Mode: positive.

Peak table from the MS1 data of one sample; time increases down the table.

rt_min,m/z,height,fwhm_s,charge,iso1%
9.83,114.971,1.0e1,3,-,-
9.83,137.964,5.6e0,4,-,-
9.84,275.198,7.9e0,6,-,-
9.84,147.972,4.1e0,5,-,-
9.85,110.015,2.7e1,3,-,-
9.87,236.934,6.1e0,4,-,-
9.89,102.013,1.2e1,3,-,-
9.89,110.526,5.1e0,4,-,-
9.90,117.964,7.2e0,3,-,-
9.90,184.080,6.1e0,6,-,-
9.92,141.962,4.7e1,6,-,-
9.92,112.519,1.5e1,9,-,-
9.92,223.989,6.1e0,3,-,-
9.93,143.959,1.7e1,6,-,-
9.93,144.984,5.1e0,3,-,-
9.94,139.990,3.5e1,3,-,-
9.94,258.893,1.2e1,5,-,-
9.94,140.997,1.0e1,3,-,-
9.94,165.983,7.1e0,3,-,-
9.94,137.971,7.1e0,3,-,-
9.94,117.934,5.3e0,4,-,-
9.95,115.967,1.8e1,10,-,-
9.96,130.969,4.4e1,7,-,-
9.96,130.013,1.6e1,7,-,-
9.96,101.509,8.1e0,4,-,-
9.97,186.960,4.8e1,12,-,-
9.97,128.951,4.6e1,17,-,-
9.97,145.929,1.1e1,5,-,-
9.99,158.004,3.3e1,16,-,-
9.99,387.193,1.0e1,4,-,-
9.99,110.519,5.1e0,3,-,-
10.00,141.958,3.5e1,5,-,-
10.00,143.964,1.8e1,15,-,-
10.00,112.520,1.1e1,3,-,-
10.01,159.963,1.5e1,5,-,-
10.03,158.002,3.2e1,13,-,-
10.05,130.965,4.3e1,10,-,-
10.05,100.509,3.1e1,4,-,-
10.05,154.996,1.7e1,7,-,-
10.05,182.192,8.1e0,5,-,-
